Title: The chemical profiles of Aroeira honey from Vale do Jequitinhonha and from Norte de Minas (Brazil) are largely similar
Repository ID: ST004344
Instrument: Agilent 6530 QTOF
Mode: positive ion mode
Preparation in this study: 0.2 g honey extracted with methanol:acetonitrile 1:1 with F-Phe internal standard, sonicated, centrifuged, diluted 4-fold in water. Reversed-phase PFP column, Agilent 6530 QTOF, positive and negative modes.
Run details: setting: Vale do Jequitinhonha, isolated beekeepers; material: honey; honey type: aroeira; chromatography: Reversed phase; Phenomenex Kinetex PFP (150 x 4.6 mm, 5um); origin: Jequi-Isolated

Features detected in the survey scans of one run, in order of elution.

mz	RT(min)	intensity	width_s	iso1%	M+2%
127.074	7.61	1.1e3	23	-	-
138.963	7.62	1.4e3	25	-	-
109.065	7.62	1.2e3	10	-	-
245.079	7.62	1.2e3	9	-	-
261.041	7.62	1.0e3	8	-	-
135.044	7.63	9.7e2	11	-	-
322.202	7.63	1.6e3	4	-	-
227.127	7.63	1.4e3	4	-	-
202.086	7.63	1.2e3	5	-	-
167.035	7.63	9.9e2	9	-	-
446.795	7.63	9.4e2	9	-	-
108.079	7.64	1.1e3	11	-	-
298.096	7.64	1.0e3	4	-	-
365.110	7.65	1.4e3	7	-	-
351.079	7.65	1.2e3	18	-	-
273.184	7.65	9.3e2	5	-	-
244.942	7.66	2.1e3	174	-	-
291.136	7.66	1.6e3	6	-	-
315.156	7.66	1.6e3	15	-	-
448.207	7.66	1.2e3	3	-	-
207.032	7.67	1.1e3	41	-	-
144.101	7.67	1.0e3	23	-	-
265.024	7.68	1.1e3	36	-	-
334.128	7.69	2.0e3	6	-	-
398.180	7.69	1.1e3	4	-	-
160.112	7.69	9.8e2	13	-	-
130.028	7.69	9.2e2	9	-	-
300.183	7.69	1.5e3	5	-	-
217.107	7.69	1.5e3	7	-	-
129.102	7.69	1.3e3	8	-	-
193.931	7.69	1.2e3	17	-	-
126.967	7.69	1.0e3	13	-	-
102.945	7.69	9.2e2	15	-	-
165.102	7.70	3.8e3	4	-	-
264.122	7.70	1.2e3	5	-	-
190.087	7.70	1.1e3	2	-	-
255.269	7.70	1.1e3	9	-	-
391.282	7.70	1.1e3	4	-	-
312.144	7.71	2.8e3	12	-	-
196.097	7.71	1.9e3	9	-	-
114.093	7.71	1.5e3	4	-	-
400.197	7.71	1.5e3	7	-	-
294.134	7.72	3.9e3	13	27	-
367.101	7.72	2.9e3	10	-	-
389.177	7.72	1.7e3	3	-	-
208.095	7.72	1.5e3	8	-	-
427.160	7.73	1.2e3	4	-	-
223.066	7.73	1.0e3	5	-	-
262.135	7.74	3.2e3	12	-	-
402.115	7.74	1.3e3	10	-	-
136.112	7.74	9.5e2	6	-	-
153.139	7.74	3.3e3	32	-	-
162.056	7.74	2.9e3	4	-	-
152.903	7.74	2.0e3	94	-	-
161.063	7.74	1.9e3	5	-	-
277.098	7.74	1.3e3	12	-	-
396.098	7.74	9.7e2	3	-	-
310.132	7.75	1.8e3	4	-	-
162.091	7.75	1.4e3	11	-	-
158.058	7.75	1.4e3	4	-	-
287.063	7.75	1.2e3	5	-	-
170.993	7.75	9.4e2	3	-	-
146.060	7.76	1.6e3	6	-	-
144.081	7.76	1.2e3	14	-	-
161.095	7.76	9.2e2	9	-	-
309.098	7.77	2.3e3	7	-	-
223.105	7.77	9.7e2	4	-	-
529.153	7.78	3.5e3	4	23	-
219.076	7.78	1.3e3	5	-	-
126.967	7.79	1.3e3	6	-	-
263.136	7.79	9.3e2	7	-	-
275.108	7.80	1.6e3	6	-	-
128.143	7.80	1.3e3	12	-	-
376.082	7.80	1.3e3	5	-	-
208.098	7.80	1.3e3	9	-	-
124.963	7.80	1.1e3	34	-	-
119.088	7.80	9.3e2	5	-	-
111.044	7.80	9.3e2	15	-	-
247.108	7.80	3.5e3	5	-	-
290.139	7.80	1.4e3	7	-	-
109.066	7.81	1.2e3	6	-	-
367.098	7.82	2.3e3	4	-	-
201.104	7.82	1.4e3	5	-	-
140.960	7.82	1.2e3	9	-	-
264.124	7.83	1.7e3	3	-	-
310.127	7.83	1.5e3	9	-	-
291.141	7.84	1.1e3	14	-	-
124.042	7.84	1.0e3	4	-	-
275.111	7.85	2.3e3	11	-	-
149.057	7.85	1.9e3	4	-	-
201.122	7.85	9.4e2	11	-	-
297.238	7.85	1.8e3	6	-	-
234.148	7.85	1.8e3	23	-	-
158.060	7.85	1.7e3	11	-	-
194.118	7.85	1.1e3	13	-	-
154.975	7.85	1.0e3	28	-	-
303.166	7.86	2.2e3	3	-	-
131.070	7.86	1.1e3	5	-	-
363.115	7.87	1.3e3	17	-	-
175.088	7.87	1.2e3	5	-	-
216.979	7.87	9.7e2	3	-	-
217.104	7.88	1.4e3	7	-	-
126.948	7.88	9.4e2	10	-	-
146.060	7.90	1.3e3	8	-	-
152.980	7.90	9.2e2	5	-	-
441.802	7.90	1.4e3	85	-	-
324.143	7.90	1.0e3	3	-	-
166.959	7.91	1.3e3	10	-	-
273.184	7.91	1.2e3	9	-	-
294.131	7.91	9.9e2	7	-	-
121.029	7.92	2.7e3	57	-	-
141.959	7.92	1.5e3	33	-	-
170.995	7.92	1.2e3	7	-	-
110.068	7.92	1.2e3	3	-	-
128.951	7.93	2.1e3	13	-	-
146.098	7.93	1.2e3	6	-	-
329.172	7.94	2.4e3	46	-	-
393.297	7.94	2.0e3	57	-	-
479.164	7.94	1.5e3	4	-	-
207.032	7.94	1.2e3	45	-	-
328.138	7.95	2.1e3	4	-	-
309.115	7.95	1.1e3	4	-	-
343.135	7.95	1.1e3	5	-	-
149.061	7.96	2.6e3	9	-	-
301.197	7.96	1.6e3	5	-	-
137.964	7.96	1.2e3	42	-	-
371.167	7.96	2.1e3	4	-	-
387.164	7.96	1.6e3	6	-	-
138.964	7.96	1.4e3	18	-	-
140.956	7.96	1.4e3	16	-	-
240.061	7.97	3.5e3	5	-	-
120.056	7.97	3.2e3	4	-	-
107.049	7.97	2.9e3	4	-	-
234.044	7.97	2.7e3	4	-	-
365.106	7.97	1.8e3	23	-	-
117.058	7.97	1.7e3	5	-	-
350.138	7.97	1.3e3	6	-	-
229.097	7.97	1.0e3	6	-	-
501.159	7.98	3.1e3	4	21	-
108.057	7.98	3.1e3	4	-	-
236.127	7.98	2.0e3	4	-	-
218.078	7.98	1.8e3	5	-	-
119.048	7.98	1.8e3	5	-	-
144.082	7.98	1.5e3	6	-	-
207.034	7.98	1.1e3	9	-	-
185.109	7.98	1.0e3	5	-	-
134.096	7.98	1.0e3	6	-	-
281.052	7.98	9.5e2	11	-	-
175.085	7.98	9.3e2	7	-	-
359.123	7.99	1.8e3	4	-	-
152.078	7.99	1.1e3	3	-	-
152.979	7.99	9.2e2	3	-	-
176.072	7.99	9.2e2	5	-	-
147.045	7.99	9.2e2	8	-	-
323.160	8.00	3.7e3	4	-	-
360.107	8.00	2.5e3	8	-	-
485.125	8.00	1.4e3	3	-	-
296.149	8.00	1.3e3	12	-	-
313.121	8.00	1.3e3	5	-	-
305.153	8.01	2.2e3	5	-	-
135.044	8.01	1.4e3	14	-	-
368.157	8.01	1.4e3	3	-	-
160.111	8.01	1.0e3	9	-	-
303.143	8.01	1.2e3	8	-	-
254.093	8.02	3.2e3	4	-	-
314.160	8.02	1.4e3	13	-	-
166.960	8.02	1.1e3	26	-	-
414.266	8.02	9.6e2	6	-	-
310.128	8.03	1.7e3	11	-	-
253.101	8.03	1.0e3	4	-	-
151.030	8.03	9.3e2	8	-	-
309.098	8.04	1.9e3	8	-	-
414.270	8.04	1.3e3	54	-	-
165.055	8.04	1.2e3	5	-	-
311.137	8.04	1.2e3	24	-	-
233.132	8.04	1.1e3	7	-	-
228.100	8.04	1.0e3	5	-	-
141.004	8.04	1.0e3	3	-	-
289.090	8.05	1.6e3	12	-	-
273.184	8.05	1.4e3	36	-	-
351.154	8.05	1.2e3	5	-	-
351.079	8.06	1.8e3	23	-	-
127.039	8.06	1.6e3	15	-	-
231.122	8.07	2.1e3	5	-	-
170.996	8.07	1.4e3	11	-	-
353.304	8.07	1.0e3	17	-	-
297.240	8.07	2.4e3	22	-	-
258.076	8.07	1.6e3	4	-	-
382.146	8.07	1.4e3	8	-	-
325.272	8.07	1.3e3	14	-	-
167.033	8.08	1.3e3	14	-	-
368.105	8.08	1.2e3	7	-	-
266.136	8.08	1.1e3	5	-	-
959.964	8.08	1.0e3	16	-	-
178.085	8.09	1.8e3	6	-	-
217.106	8.09	1.6e3	13	-	-
261.043	8.09	1.1e3	4	-	-
132.080	8.10	3.3e3	4	-	-
338.144	8.10	1.6e3	17	-	-
238.107	8.10	1.1e3	7	-	-
